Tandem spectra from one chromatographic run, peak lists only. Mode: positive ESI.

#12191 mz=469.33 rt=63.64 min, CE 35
- 225.0980 <895>
- 290.9862 <668>
- 326.9620 <1924>
- 329.3731 <563>
- 367.0010 <856>
- 369.2481 <469>
- 375.2397 <984>
- 379.2950 <1522>
- 405.2064 <692>
- 423.1427 <786>
- 433.2245 <3469>
- 439.3275 <1302>
- 451.4010 <10000>
- 455.3552 <1816>

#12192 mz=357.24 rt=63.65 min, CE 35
- 321.2706 <937>
- 339.2000 <10000>

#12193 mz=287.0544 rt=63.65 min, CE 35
- 151.1584 <2358>
- 154.0715 <3218>
- 164.9508 <3359>
- 166.0057 <3113>
- 201.9599 <2045>
- 214.1809 <6343>
- 231.9816 <2966>
- 239.2774 <4478>
- 242.2094 <4524>
- 252.0587 <4155>
- 259.1635 <5293>
- 260.1854 <4910>
- 270.1935 <10000>
- 271.1454 <8027>

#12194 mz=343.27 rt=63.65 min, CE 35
- 307.1655 <424>
- 325.2856 <10000>

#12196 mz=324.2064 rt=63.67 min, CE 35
- 268.1620 <10000>

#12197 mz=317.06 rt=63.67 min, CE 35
- 302.1161 <10000>
- 303.0902 <542>

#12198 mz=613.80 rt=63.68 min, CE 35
- 432.9545 <2979>
- 443.3262 <2357>
- 502.0578 <2832>
- 523.5338 <2666>
- 551.2927 <2339>
- 563.9043 <2878>
- 568.6729 <3215>
- 580.7095 <2449>
- 590.0852 <3135>
- 591.8865 <2336>
- 595.3331 <10000>
- 596.2355 <9756>
- 598.0409 <3398>
- 604.9388 <2607>

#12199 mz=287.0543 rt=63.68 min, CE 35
- 122.0090 <1698>
- 135.0696 <6064>
- 154.0430 <4297>
- 165.9187 <7129>
- 172.0558 <5137>
- 198.9204 <2290>
- 212.8810 <4248>
- 228.1906 <1975>
- 242.1278 <10000>
- 252.2999 <2145>
- 257.0117 <4099>
- 259.1479 <6182>
- 270.3048 <6587>
- 271.1444 <2490>

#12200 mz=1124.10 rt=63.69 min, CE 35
- 551.4802 <1962>
- 640.2269 <1851>
- 684.6790 <1165>
- 784.7969 <505>
- 820.8361 <10000>
- 983.5475 <2386>
- 992.2489 <804>
- 1054.6438 <5200>

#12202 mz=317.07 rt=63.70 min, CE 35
- 302.1418 <10000>
- 303.0340 <453>

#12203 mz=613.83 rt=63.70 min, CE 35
- 233.2929 <9966>
- 369.2938 <3787>
- 452.3681 <4460>
- 491.2901 <2169>
- 523.4729 <8247>
- 525.2519 <2771>
- 545.4012 <2788>
- 551.8922 <3767>
- 558.1488 <2390>
- 578.5458 <3062>
- 585.3769 <2212>
- 595.6765 <6963>
- 598.2276 <10000>
- 599.2735 <9375>

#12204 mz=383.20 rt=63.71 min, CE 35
- 207.2064 <1295>
- 252.1813 <1459>
- 253.2495 <2830>
- 267.1636 <1477>
- 281.2362 <1401>
- 283.1543 <1428>
- 293.1679 <2241>
- 295.1188 <1914>
- 297.2149 <1910>
- 341.1943 <2188>
- 342.0703 <3074>
- 343.1124 <2228>
- 347.0618 <1307>
- 365.3906 <10000>

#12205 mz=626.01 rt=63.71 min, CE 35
- 323.9547 <1795>
- 418.8394 <1529>
- 428.4188 <1797>
- 450.3595 <1907>
- 477.9919 <2869>
- 494.0870 <5073>
- 535.3177 <4189>
- 569.2444 <1385>
- 580.3233 <1923>
- 584.2545 <3764>
- 590.4274 <2179>
- 597.0820 <6203>
- 598.1249 <2412>
- 608.3152 <10000>

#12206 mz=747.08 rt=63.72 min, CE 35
- 459.2373 <804>
- 495.2670 <1428>
- 496.0961 <3462>
- 532.8879 <5195>
- 534.2010 <781>
- 635.4424 <1427>
- 679.3851 <3225>
- 702.3655 <7568>
- 711.1033 <3823>
- 728.4960 <3967>
- 729.9238 <2888>
- 731.5773 <10000>
- 732.9046 <6265>

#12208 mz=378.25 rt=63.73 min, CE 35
- 131.0011 <3486>
- 134.0615 <1934>
- 137.1614 <3115>
- 139.1129 <2102>
- 145.0536 <2375>
- 160.9110 <2500>
- 200.9469 <2053>
- 223.1389 <3823>
- 306.2521 <3181>
- 333.0596 <1951>
- 342.3559 <7764>
- 343.3283 <5347>
- 360.1993 <10000>
- 361.1975 <4514>

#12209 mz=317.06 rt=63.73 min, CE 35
- 302.0904 <10000>
- 303.1229 <593>

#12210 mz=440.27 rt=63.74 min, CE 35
- 145.0669 <1447>
- 152.9606 <1270>
- 297.0999 <1259>
- 349.9586 <5044>
- 379.1014 <1569>
- 385.1439 <1055>
- 395.4435 <1683>
- 396.1993 <3533>
- 422.2318 <10000>
- 422.9643 <2905>
- 431.7333 <6211>

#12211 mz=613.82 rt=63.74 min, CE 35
- 339.2056 <2427>
- 425.3293 <2625>
- 432.7943 <4031>
- 434.9669 <4492>
- 516.3776 <1404>
- 540.1931 <1281>
- 577.5104 <2196>
- 595.4160 <1427>
- 596.4816 <2078>
- 604.5012 <10000>

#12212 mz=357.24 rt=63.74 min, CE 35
- 339.1995 <10000>

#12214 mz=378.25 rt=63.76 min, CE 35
- 123.0035 <1182>
- 197.9863 <937>
- 203.1496 <2764>
- 288.1809 <1914>
- 289.2232 <2257>
- 305.0487 <873>
- 319.1155 <1268>
- 333.1608 <1146>
- 335.2494 <1136>
- 343.4104 <1991>
- 347.8706 <2212>
- 360.1185 <10000>
- 360.9402 <5962>
- 369.1874 <3232>

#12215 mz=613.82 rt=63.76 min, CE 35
- 256.0305 <4639>
- 287.0030 <2261>
- 343.3928 <2151>
- 361.6512 <3523>
- 416.2587 <3867>
- 433.1235 <1849>
- 452.3908 <5967>
- 523.2946 <5679>
- 524.0560 <2605>
- 581.2051 <2654>
- 595.3964 <10000>
- 596.0914 <1448>
- 598.1465 <6392>
- 603.9338 <4207>

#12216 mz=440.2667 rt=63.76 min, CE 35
- 220.1262 <6567>
- 255.0386 <7866>
- 287.0141 <2705>
- 297.1160 <7173>
- 311.2987 <8994>
- 366.1755 <5151>
- 379.1775 <4756>
- 380.4506 <3220>
- 387.2676 <3435>
- 403.9771 <5742>
- 404.6533 <4048>
- 412.4766 <2842>
- 422.4896 <10000>
- 423.1441 <7583>

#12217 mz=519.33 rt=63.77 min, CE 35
- 161.0859 <889>
- 307.2078 <1713>
- 414.1321 <871>
- 437.3428 <862>
- 445.9678 <888>
- 455.1805 <4822>
- 459.7314 <872>
- 473.1882 <5947>
- 483.2396 <1511>
- 483.9657 <1012>
- 497.6611 <2173>
- 500.1401 <998>
- 501.0157 <10000>
- 501.6927 <899>

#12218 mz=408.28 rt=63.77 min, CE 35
- 243.1576 <801>
- 334.2697 <604>
- 337.3949 <694>
- 349.1190 <424>
- 350.0948 <453>
- 354.7911 <491>
- 362.1162 <718>
- 373.2821 <532>
- 390.2444 <10000>
- 391.2769 <2556>

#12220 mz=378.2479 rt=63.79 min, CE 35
- 125.0181 <1147>
- 151.1108 <1288>
- 162.9928 <1154>
- 175.1028 <1437>
- 198.0628 <2115>
- 288.1375 <1342>
- 288.9909 <1621>
- 329.1578 <1227>
- 330.3139 <1296>
- 332.8034 <1057>
- 342.7749 <1714>
- 360.1161 <10000>
- 361.1883 <5122>
- 369.6687 <1075>

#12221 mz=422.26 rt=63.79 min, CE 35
- 237.7559 <1947>
- 261.3286 <5200>
- 279.0435 <1792>
- 301.0570 <1923>
- 332.2855 <3071>
- 337.1138 <3706>
- 355.3723 <1987>
- 373.1362 <5547>
- 376.2807 <2910>
- 377.7535 <1711>
- 386.4411 <3635>
- 387.1122 <8374>
- 390.9373 <5732>
- 404.3623 <10000>

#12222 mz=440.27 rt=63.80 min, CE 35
- 214.9286 <931>
- 277.1977 <1993>
- 289.9766 <1458>
- 350.4321 <5278>
- 368.2108 <706>
- 374.1654 <899>
- 379.2694 <1076>
- 380.2784 <7090>
- 382.1882 <3914>
- 394.2842 <1321>
- 404.1458 <2122>
- 422.0688 <10000>
- 422.6714 <708>
- 423.3844 <1971>

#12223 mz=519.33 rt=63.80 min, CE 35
- 357.4056 <957>
- 365.3365 <822>
- 399.0001 <1759>
- 401.2739 <3748>
- 419.0074 <949>
- 429.0546 <3645>
- 437.3203 <856>
- 446.9375 <916>
- 455.3886 <7876>
- 461.1890 <1271>
- 473.1756 <10000>
- 482.4919 <1133>
- 483.3900 <2983>
- 501.1713 <7476>

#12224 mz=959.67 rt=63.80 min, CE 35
- 557.6323 <3179>
- 867.2982 <7700>
- 915.9562 <10000>

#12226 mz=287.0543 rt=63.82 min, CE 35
- 120.9492 <2251>
- 132.8817 <1132>
- 153.0832 <1869>
- 164.9846 <5220>
- 185.1445 <1218>
- 197.1085 <1643>
- 213.0793 <5581>
- 231.2009 <2788>
- 241.1309 <10000>
- 242.0522 <1152>
- 258.0493 <3992>
- 259.1185 <2322>
- 269.1918 <4980>
- 270.2397 <1107>

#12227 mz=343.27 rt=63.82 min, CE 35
- 301.9014 <493>
- 315.3651 <483>
- 325.3176 <10000>

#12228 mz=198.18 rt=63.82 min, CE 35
- 68.9759 <1523>
- 80.9384 <2795>
- 82.9182 <4568>
- 97.0092 <5249>
- 100.0698 <1927>
- 107.0718 <3853>
- 110.9545 <2791>
- 114.0318 <2991>
- 121.0080 <4983>
- 124.0948 <1698>
- 124.9882 <2080>
- 150.0591 <1758>
- 156.8377 <2349>
- 180.0050 <10000>

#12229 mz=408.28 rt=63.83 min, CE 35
- 213.9817 <698>
- 232.2485 <432>
- 306.2987 <972>
- 318.2902 <1218>
- 326.8778 <493>
- 330.7842 <484>
- 349.2279 <750>
- 351.9052 <1377>
- 362.1131 <525>
- 372.9056 <891>
- 380.2656 <406>
- 390.2983 <10000>
- 391.2115 <2444>

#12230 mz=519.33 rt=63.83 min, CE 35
- 181.0382 <2246>
- 399.4072 <3726>
- 420.5084 <3601>
- 423.4235 <2510>
- 429.1926 <4482>
- 431.1009 <2150>
- 455.2755 <4434>
- 473.3561 <3550>
- 475.2003 <2505>
- 482.7800 <5269>
- 487.2298 <1921>
- 500.7269 <10000>
- 501.4660 <5405>
- 510.1976 <2502>

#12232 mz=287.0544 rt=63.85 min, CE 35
- 137.0318 <2479>
- 152.8908 <5483>
- 164.9861 <8447>
- 184.9944 <1321>
- 197.0645 <2386>
- 213.0319 <7954>
- 231.1081 <3806>
- 239.0316 <1091>
- 241.0917 <10000>
- 244.8610 <1370>
- 251.2180 <1183>
- 258.1215 <3892>
- 259.1058 <2886>
- 269.1464 <5527>

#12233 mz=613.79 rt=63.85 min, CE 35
- 325.1791 <1500>
- 327.3103 <2357>
- 338.7938 <1414>
- 373.2491 <1068>
- 437.4467 <2272>
- 442.9439 <3081>
- 483.7443 <1382>
- 524.1652 <4346>
- 537.9681 <2040>
- 559.4844 <2788>
- 578.5751 <2607>
- 595.1804 <7261>
- 596.0444 <2129>
- 599.9767 <10000>

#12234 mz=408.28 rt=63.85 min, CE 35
- 177.1737 <987>
- 192.9563 <756>
- 290.0487 <1459>
- 299.2477 <1074>
- 317.2797 <9043>
- 348.2433 <3418>
- 381.2660 <2996>
- 390.2190 <10000>
- 391.1736 <1598>

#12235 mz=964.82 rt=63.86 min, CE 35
- 518.9101 <2598>
- 603.2283 <2440>
- 678.9847 <4346>
- 708.7291 <5737>
- 766.1059 <10000>
- 773.0704 <7021>
- 804.2123 <3413>
- 817.2910 <8257>
- 946.0450 <2856>

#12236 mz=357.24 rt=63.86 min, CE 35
- 245.2339 <506>
- 308.3535 <625>
- 321.3548 <854>
- 339.1719 <10000>

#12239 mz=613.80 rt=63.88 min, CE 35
- 443.2555 <2922>
- 481.7458 <3174>
- 515.1995 <2379>
- 523.8318 <2369>
- 525.4737 <2913>
- 526.0778 <8223>
- 544.4039 <2500>
- 553.0724 <5220>
- 556.5569 <3066>
- 567.1139 <7563>
- 577.2263 <2991>
- 585.6971 <2098>
- 595.1934 <10000>
- 596.3835 <4900>

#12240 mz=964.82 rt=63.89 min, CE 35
- 323.2331 <3604>
- 376.3315 <1506>
- 494.3511 <952>
- 656.5440 <3230>
- 678.8512 <10000>
- 680.0752 <2217>
- 681.0405 <1976>
- 682.2107 <2457>
- 794.8958 <1511>
- 802.2203 <3647>
- 811.2311 <825>
- 946.6821 <4058>
- 947.3616 <1636>
- 954.8327 <9546>

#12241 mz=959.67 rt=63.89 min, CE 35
- 453.8043 <3577>
- 623.4667 <10000>
- 945.3794 <6758>

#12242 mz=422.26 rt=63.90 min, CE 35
- 209.0958 <2413>
- 247.2336 <1081>
- 265.1477 <1720>
- 296.2170 <1707>
- 332.1996 <3098>
- 351.3538 <2771>
- 355.2233 <1605>
- 365.0109 <1187>
- 369.1239 <1860>
- 384.7571 <1133>
- 387.0949 <1528>
- 391.1849 <1127>
- 404.1887 <10000>
- 405.0354 <2295>

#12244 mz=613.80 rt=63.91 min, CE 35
- 433.3564 <7178>
- 444.2756 <5093>
- 448.3688 <2344>
- 492.5505 <2634>
- 495.5918 <3098>
- 511.4796 <4331>
- 512.3039 <3394>
- 553.1950 <3108>
- 566.9793 <10000>
- 569.8754 <2610>
- 578.0004 <4114>
- 581.6169 <4048>
- 595.3217 <6797>
- 596.1527 <3977>

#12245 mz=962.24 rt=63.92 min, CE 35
- 526.3000 <2479>
- 637.0585 <1678>
- 645.5193 <1250>
- 656.2928 <1259>
- 761.2803 <1534>
- 816.1822 <4287>
- 821.0821 <3130>
- 840.6314 <4973>
- 898.0858 <8823>
- 926.1903 <4812>
- 930.6959 <9258>
- 934.5520 <8188>
- 943.5220 <9937>
- 948.1320 <10000>

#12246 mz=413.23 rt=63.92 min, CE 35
- 241.1417 <941>
- 255.1704 <1862>
- 265.1379 <930>
- 269.2766 <1670>
- 271.2673 <811>
- 291.2360 <1034>
- 299.2053 <1562>
- 301.1981 <2169>
- 319.0458 <810>
- 325.1286 <2017>
- 339.2212 <1143>
- 353.2418 <1251>
- 355.1297 <903>
- 395.2982 <10000>

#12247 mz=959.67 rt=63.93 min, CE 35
- 617.3445 <3853>
- 716.1049 <1174>
- 773.6224 <1475>
- 843.9566 <7793>
- 887.1044 <10000>

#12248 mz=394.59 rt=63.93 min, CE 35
- 139.1852 <706>
- 166.1350 <1083>
- 200.9233 <529>
- 249.2125 <1205>
- 305.1058 <953>
- 316.3871 <966>
- 321.2778 <682>
- 327.3362 <527>
- 341.4162 <2158>
- 350.4024 <1049>
- 351.4107 <1050>
- 376.2951 <4521>
- 377.4589 <10000>
- 385.3170 <1259>

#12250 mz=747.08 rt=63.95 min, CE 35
- 345.3040 <3235>
- 369.2731 <2715>
- 395.4349 <2717>
- 441.3813 <4956>
- 475.2532 <5327>
- 532.7751 <3481>
- 561.0076 <7495>
- 570.4632 <10000>
- 595.1595 <6479>
- 657.1297 <3508>
- 678.1857 <9551>
- 687.6588 <3418>
- 728.6038 <8003>
- 729.3913 <7651>

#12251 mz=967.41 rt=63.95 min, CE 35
- 611.6260 <10000>
- 681.5421 <1752>
- 721.4845 <6143>
- 741.2863 <1759>
- 757.7448 <6079>
- 788.4780 <6553>
- 823.0591 <1921>
- 846.9357 <5186>
- 879.2008 <9751>
- 907.2271 <4731>
- 948.4753 <8047>
- 949.6174 <6162>
- 954.5495 <3496>

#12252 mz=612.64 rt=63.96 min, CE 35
- 267.0418 <1854>
- 313.0763 <1138>
- 417.0189 <983>
- 433.4328 <1078>
- 434.4194 <1218>
- 437.5116 <1929>
- 520.7789 <809>
- 527.1653 <1016>
- 550.2595 <1068>
- 568.5655 <1903>
- 576.6793 <802>
- 581.3517 <990>
- 594.2498 <10000>
- 595.5005 <1133>

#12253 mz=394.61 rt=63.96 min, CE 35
- 225.8381 <460>
- 230.2390 <848>
- 231.1257 <491>
- 289.0555 <712>
- 295.2359 <690>
- 296.2981 <1074>
- 305.0731 <1443>
- 316.1121 <1630>
- 341.3947 <579>
- 352.0555 <520>
- 358.0318 <433>
- 373.2798 <2078>
- 376.3830 <8726>
- 377.3041 <10000>

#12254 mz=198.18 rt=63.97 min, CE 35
- 68.8952 <3538>
- 82.9029 <5986>
- 93.1233 <2883>
- 95.0115 <4080>
- 96.9468 <7817>
- 100.0518 <3367>
- 107.0392 <4014>
- 110.8582 <4153>
- 114.1280 <3174>
- 121.0284 <3264>
- 128.1322 <2964>
- 162.8202 <2404>
- 168.0321 <3662>
- 180.0535 <10000>

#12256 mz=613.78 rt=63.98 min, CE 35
- 253.2204 <1912>
- 349.2616 <1887>
- 351.6923 <2223>
- 371.4540 <2058>
- 409.1840 <1981>
- 450.2760 <2157>
- 471.9678 <3220>
- 485.1000 <4026>
- 513.1657 <2274>
- 522.7659 <1730>
- 569.5294 <1766>
- 595.1879 <7441>
- 596.2764 <10000>
- 602.0610 <2435>

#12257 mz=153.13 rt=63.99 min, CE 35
- 92.9252 <1654>
- 94.9510 <439>
- 106.9392 <873>
- 135.0639 <10000>

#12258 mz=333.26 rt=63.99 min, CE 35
- 214.9715 <433>
- 251.0930 <2393>
- 252.1861 <430>
- 255.1130 <720>
- 256.9360 <443>
- 261.2696 <776>
- 271.8118 <901>
- 279.1120 <2169>
- 287.0563 <611>
- 297.0575 <4189>
- 302.2195 <463>
- 315.2521 <10000>

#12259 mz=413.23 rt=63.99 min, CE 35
- 257.1819 <614>
- 285.1782 <463>
- 291.3201 <481>
- 299.2104 <410>
- 301.3016 <1029>
- 322.9980 <914>
- 325.2010 <892>
- 353.3627 <617>
- 367.1369 <934>
- 377.4225 <520>
- 381.2820 <439>
- 395.1171 <10000>
- 396.0923 <504>

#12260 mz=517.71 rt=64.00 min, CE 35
- 248.7483 <1223>
- 357.2953 <10000>
- 387.3357 <859>
- 411.7924 <1556>
- 427.0604 <1632>
- 442.2188 <853>
- 480.9644 <4944>
- 483.5238 <3384>
- 499.2964 <2759>
- 500.2952 <7778>
- 509.3413 <6982>

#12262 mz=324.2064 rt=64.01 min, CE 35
- 268.2465 <10000>

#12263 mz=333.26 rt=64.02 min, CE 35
- 251.0757 <525>
- 261.2354 <506>
- 279.1024 <2307>
- 287.3463 <1199>
- 297.0610 <3557>
- 315.0762 <10000>
- 323.7007 <611>

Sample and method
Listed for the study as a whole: food metagenome, blank sample
Instrument: LTQ-FT (Thermo Fisher Scientific)
Sample: organism: food metagenome; food: Honey
Study: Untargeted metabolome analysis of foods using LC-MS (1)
